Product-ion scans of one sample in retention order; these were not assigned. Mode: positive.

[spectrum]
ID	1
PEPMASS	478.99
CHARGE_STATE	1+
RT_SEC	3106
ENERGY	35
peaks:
438.00 = 100, 438.97 = 16, 455.52 = 10, 456.62 = 1

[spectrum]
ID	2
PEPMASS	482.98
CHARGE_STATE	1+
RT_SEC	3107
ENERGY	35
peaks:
439.93 = 100, 440.97 = 25, 441.93 = 85, 442.95 = 14, 456.79 = 2, 457.60 = 10
458.65 = 3, 459.48 = 8, 460.60 = 1

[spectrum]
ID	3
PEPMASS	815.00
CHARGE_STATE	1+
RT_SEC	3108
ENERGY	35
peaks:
242.07 = 9, 244.01 = 2, 340.19 = 1, 342.02 = 4, 343.91 = 17, 345.10 = 3
345.92 = 17, 347.97 = 3, 402.25 = 2, 437.90 = 79, 438.94 = 14, 439.93 = 100
440.92 = 10, 441.99 = 19, 455.67 = 4, 456.73 = 1, 457.55 = 7, 459.14 = 1
522.95 = 1, 531.96 = 12, 532.98 = 2, 534.00 = 13, 535.98 = 4, 617.17 = 4
618.94 = 8, 619.97 = 1, 720.77 = 1, 739.44 = 1

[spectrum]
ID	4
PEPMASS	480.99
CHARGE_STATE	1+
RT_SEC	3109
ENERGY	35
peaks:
437.98 = 33, 438.96 = 12, 439.93 = 100, 440.95 = 16, 455.59 = 4, 456.83 = 3
457.59 = 8, 458.58 = 1

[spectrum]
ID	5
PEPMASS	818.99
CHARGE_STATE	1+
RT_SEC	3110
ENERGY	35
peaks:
242.08 = 12, 243.36 = 3, 244.18 = 7, 344.07 = 9, 346.05 = 19, 347.96 = 13
350.05 = 4, 437.96 = 24, 439.17 = 10, 440.01 = 90, 440.99 = 19, 441.96 = 100
442.89 = 20, 443.92 = 18, 457.11 = 5, 458.63 = 2, 459.62 = 3, 461.59 = 3
534.08 = 11, 534.83 = 3, 536.03 = 13, 537.17 = 2, 618.97 = 5, 621.03 = 5
622.02 = 2, 622.96 = 4, 722.97 = 3, 724.71 = 3

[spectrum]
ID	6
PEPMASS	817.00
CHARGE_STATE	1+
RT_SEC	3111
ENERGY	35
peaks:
242.17 = 6, 244.05 = 3, 342.00 = 2, 343.95 = 10, 345.19 = 2, 346.05 = 14
347.08 = 2, 348.01 = 4, 437.99 = 43, 439.00 = 7, 440.01 = 100, 440.97 = 15
441.93 = 29, 443.03 = 3, 455.50 = 3, 456.87 = 2, 457.59 = 5, 459.55 = 2
531.93 = 6, 533.26 = 3, 534.02 = 13, 534.99 = 4, 535.91 = 4, 617.09 = 3
618.92 = 8, 619.96 = 2, 620.99 = 1, 720.82 = 2

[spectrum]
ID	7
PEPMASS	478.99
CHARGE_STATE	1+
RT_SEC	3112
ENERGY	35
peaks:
438.04 = 100, 439.05 = 4, 454.94 = 3, 455.58 = 9

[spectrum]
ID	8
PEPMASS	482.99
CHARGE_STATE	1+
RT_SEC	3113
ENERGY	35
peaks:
439.99 = 100, 441.12 = 23, 441.99 = 54, 442.98 = 8, 456.49 = 1, 457.54 = 9
458.54 = 2, 459.63 = 6

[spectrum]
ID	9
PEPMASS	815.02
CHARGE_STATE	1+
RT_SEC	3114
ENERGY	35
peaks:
242.07 = 11, 244.00 = 3, 341.95 = 3, 343.20 = 2, 343.96 = 18, 345.03 = 2
346.04 = 13, 347.02 = 1, 402.14 = 2, 437.98 = 100, 438.98 = 18, 440.00 = 82
440.99 = 12, 441.93 = 8, 455.05 = 3, 455.70 = 4, 456.92 = 3, 457.61 = 4
531.92 = 14, 532.87 = 4, 533.98 = 14, 534.89 = 2, 617.04 = 6, 618.02 = 2
619.05 = 6, 720.87 = 2, 737.75 = 1, 804.10 = 2

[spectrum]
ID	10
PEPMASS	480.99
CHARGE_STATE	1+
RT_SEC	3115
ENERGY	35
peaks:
437.99 = 6, 438.95 = 13, 439.98 = 100, 440.98 = 16, 456.01 = 1, 457.48 = 12
458.69 = 2

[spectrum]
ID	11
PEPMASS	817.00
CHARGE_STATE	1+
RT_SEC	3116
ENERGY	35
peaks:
242.18 = 7, 244.12 = 5, 260.09 = 2, 342.07 = 3, 343.99 = 9, 344.99 = 3
345.94 = 16, 346.81 = 4, 348.12 = 7, 406.02 = 2, 438.04 = 37, 439.02 = 10
439.92 = 100, 441.03 = 19, 441.93 = 48, 442.96 = 5, 444.01 = 5, 455.31 = 2
457.58 = 9, 459.50 = 4, 532.15 = 6, 533.04 = 2, 533.97 = 12, 534.89 = 4
535.95 = 7, 617.94 = 5, 619.15 = 6, 621.09 = 3

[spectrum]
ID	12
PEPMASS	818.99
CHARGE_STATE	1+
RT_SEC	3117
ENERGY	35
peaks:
242.19 = 6, 244.05 = 8, 291.02 = 2, 309.70 = 1, 343.97 = 3, 345.04 = 2
346.07 = 13, 347.24 = 2, 347.92 = 10, 437.96 = 15, 439.98 = 100, 441.04 = 18
441.96 = 81, 443.16 = 16, 444.10 = 7, 456.64 = 2, 457.47 = 6, 459.11 = 6
459.99 = 3, 460.66 = 2, 533.89 = 17, 536.02 = 9, 537.19 = 4, 617.25 = 2
619.00 = 6, 620.27 = 3, 621.25 = 3, 722.85 = 2

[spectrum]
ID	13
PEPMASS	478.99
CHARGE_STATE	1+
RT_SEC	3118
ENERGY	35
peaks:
438.03 = 100, 438.92 = 15, 454.95 = 2, 455.82 = 9

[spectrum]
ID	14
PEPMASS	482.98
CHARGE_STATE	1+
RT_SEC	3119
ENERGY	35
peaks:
440.08 = 100, 441.04 = 17, 441.99 = 58, 442.98 = 8, 456.65 = 2, 457.54 = 9
458.60 = 2, 459.53 = 6

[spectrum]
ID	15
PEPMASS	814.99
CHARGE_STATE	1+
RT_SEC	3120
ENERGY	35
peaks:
242.19 = 13, 244.29 = 4, 259.91 = 2, 342.00 = 2, 343.18 = 2, 344.07 = 17
345.11 = 3, 346.11 = 19, 348.03 = 4, 438.04 = 100, 438.95 = 14, 439.99 = 89
440.99 = 10, 442.05 = 21, 455.44 = 6, 456.51 = 1, 457.66 = 6, 459.66 = 2
531.92 = 11, 533.18 = 5, 534.02 = 13, 534.88 = 1, 536.00 = 3, 617.15 = 2
619.04 = 5, 620.34 = 2, 720.85 = 2, 722.91 = 2

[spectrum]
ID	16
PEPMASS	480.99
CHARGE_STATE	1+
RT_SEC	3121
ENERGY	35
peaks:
437.99 = 10, 439.22 = 19, 439.99 = 100, 440.97 = 16, 455.62 = 2, 456.73 = 3
457.56 = 8, 458.71 = 2

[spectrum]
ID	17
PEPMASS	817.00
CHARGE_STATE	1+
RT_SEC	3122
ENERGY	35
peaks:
242.10 = 5, 243.25 = 2, 244.16 = 4, 342.15 = 2, 344.06 = 9, 345.02 = 2
346.05 = 12, 347.04 = 2, 348.02 = 7, 437.95 = 36, 439.02 = 8, 440.00 = 100
441.02 = 14, 442.03 = 38, 443.05 = 4, 443.93 = 2, 457.60 = 6, 460.94 = 2
531.90 = 8, 533.24 = 3, 533.96 = 12, 535.00 = 4, 535.92 = 7, 617.21 = 3
618.48 = 2, 619.11 = 5, 620.31 = 2, 621.27 = 2

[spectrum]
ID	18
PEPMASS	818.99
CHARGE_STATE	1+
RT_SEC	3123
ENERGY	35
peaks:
242.27 = 10, 257.24 = 4, 308.25 = 2, 318.97 = 7, 344.08 = 12, 346.12 = 38
347.61 = 6, 349.87 = 2, 405.13 = 3, 438.08 = 28, 439.15 = 4, 440.06 = 91
441.00 = 27, 442.07 = 100, 443.07 = 18, 443.99 = 16, 457.68 = 4, 459.37 = 13
460.33 = 4, 526.19 = 3, 534.02 = 14, 535.11 = 5, 535.93 = 12, 538.22 = 4
619.04 = 4, 620.74 = 9, 723.03 = 5, 724.99 = 2

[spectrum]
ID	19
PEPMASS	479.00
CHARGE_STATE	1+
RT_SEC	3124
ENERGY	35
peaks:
437.96 = 100, 439.00 = 16, 455.47 = 10, 456.62 = 1

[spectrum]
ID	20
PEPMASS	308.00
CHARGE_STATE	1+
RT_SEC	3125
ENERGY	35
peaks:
106.14 = 1, 167.05 = 1, 174.94 = 13, 177.08 = 2, 180.24 = 3, 202.03 = 38
203.19 = 2, 208.07 = 11, 209.13 = 11, 209.97 = 2, 216.29 = 2, 223.10 = 4
238.11 = 8, 244.10 = 97, 245.16 = 25, 246.28 = 1, 262.89 = 2, 265.92 = 76
266.86 = 12, 267.94 = 3, 280.02 = 100, 281.01 = 14, 289.06 = 3

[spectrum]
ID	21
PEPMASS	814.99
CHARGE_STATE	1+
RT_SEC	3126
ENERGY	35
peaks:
242.16 = 7, 244.13 = 2, 260.02 = 1, 342.01 = 4, 343.23 = 2, 344.01 = 16
345.04 = 2, 346.03 = 11, 347.04 = 1, 402.24 = 1, 438.00 = 100, 438.98 = 14
439.95 = 69, 440.94 = 11, 454.88 = 1, 455.65 = 6, 456.83 = 2, 457.86 = 5
531.93 = 13, 532.93 = 3, 533.93 = 10, 534.89 = 2, 617.07 = 6, 618.10 = 2
619.06 = 4, 720.87 = 2, 738.00 = 2

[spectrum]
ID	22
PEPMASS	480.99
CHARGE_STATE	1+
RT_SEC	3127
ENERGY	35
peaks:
438.07 = 51, 439.21 = 15, 440.01 = 100, 441.08 = 15, 454.75 = 1, 455.60 = 5
456.85 = 4, 457.67 = 9

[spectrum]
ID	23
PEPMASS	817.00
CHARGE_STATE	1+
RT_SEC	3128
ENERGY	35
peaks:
242.14 = 8, 244.26 = 4, 342.06 = 2, 343.99 = 11, 345.14 = 2, 346.07 = 16
347.07 = 2, 348.05 = 4, 437.99 = 49, 439.29 = 19, 439.99 = 100, 441.00 = 17
441.99 = 30, 443.02 = 4, 455.57 = 3, 456.82 = 2, 457.50 = 7, 459.54 = 2
531.91 = 7, 533.21 = 2, 533.94 = 15, 534.93 = 4, 535.93 = 4, 617.04 = 2
619.06 = 6, 620.06 = 2, 621.07 = 2, 720.77 = 2

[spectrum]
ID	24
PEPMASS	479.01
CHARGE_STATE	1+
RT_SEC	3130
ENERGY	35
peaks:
438.02 = 100, 439.06 = 4, 454.94 = 2, 455.59 = 9

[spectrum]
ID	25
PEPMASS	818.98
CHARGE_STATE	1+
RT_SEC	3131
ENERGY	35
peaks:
242.18 = 6, 244.20 = 5, 342.05 = 1, 344.10 = 5, 346.15 = 16, 347.17 = 2
348.12 = 11, 349.08 = 2, 350.12 = 1, 438.17 = 18, 440.09 = 100, 441.04 = 18
442.01 = 78, 442.98 = 11, 443.98 = 8, 457.55 = 6, 459.51 = 5, 531.94 = 2
533.99 = 13, 534.99 = 3, 535.98 = 11, 536.98 = 2, 619.09 = 5, 620.04 = 2
621.03 = 4, 622.01 = 1, 722.79 = 3, 724.79 = 1

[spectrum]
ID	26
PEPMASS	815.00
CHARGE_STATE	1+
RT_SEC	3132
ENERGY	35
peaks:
242.07 = 9, 243.26 = 1, 244.26 = 2, 342.02 = 3, 344.00 = 18, 345.19 = 3
346.00 = 10, 347.10 = 1, 438.01 = 100, 438.99 = 16, 439.95 = 76, 440.94 = 12
442.01 = 5, 454.84 = 2, 455.60 = 5, 456.75 = 2, 457.68 = 6, 531.98 = 14
533.16 = 5, 533.99 = 10, 535.10 = 2, 617.01 = 6, 618.01 = 1, 619.03 = 5
718.95 = 1, 720.85 = 2, 738.03 = 2, 738.99 = 1

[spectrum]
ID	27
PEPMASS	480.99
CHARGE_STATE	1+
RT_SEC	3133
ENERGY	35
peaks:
438.11 = 50, 439.05 = 10, 440.04 = 100, 440.94 = 10, 455.54 = 5, 456.76 = 2
457.56 = 7

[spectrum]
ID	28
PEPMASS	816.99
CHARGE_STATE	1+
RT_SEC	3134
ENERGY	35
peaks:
242.10 = 7, 244.26 = 4, 341.89 = 2, 343.91 = 9, 345.01 = 2, 346.06 = 15
347.20 = 2, 348.00 = 5, 437.95 = 40, 439.25 = 15, 440.00 = 100, 440.98 = 17
441.99 = 39, 442.97 = 4, 443.91 = 3, 455.54 = 3, 456.85 = 2, 457.74 = 7
459.51 = 3, 531.90 = 7, 533.92 = 17, 534.98 = 4, 536.00 = 5, 537.02 = 2
617.07 = 2, 619.06 = 6, 619.96 = 1, 621.08 = 3

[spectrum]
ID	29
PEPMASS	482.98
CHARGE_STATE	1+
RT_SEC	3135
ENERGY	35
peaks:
439.97 = 96, 440.94 = 33, 441.90 = 100, 443.03 = 18, 456.87 = 2, 457.57 = 7
458.51 = 3, 459.46 = 10, 460.59 = 1

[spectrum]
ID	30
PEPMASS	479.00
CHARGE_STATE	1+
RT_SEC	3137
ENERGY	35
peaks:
438.09 = 100, 438.93 = 3, 454.70 = 2, 455.50 = 10

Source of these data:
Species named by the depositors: Lotus japonicus
Mass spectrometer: LTQ-FT (Thermo Fisher Scientific)
Sample: tissue: flower; ecotype: B-129; organism: Lotus japonicus
Title: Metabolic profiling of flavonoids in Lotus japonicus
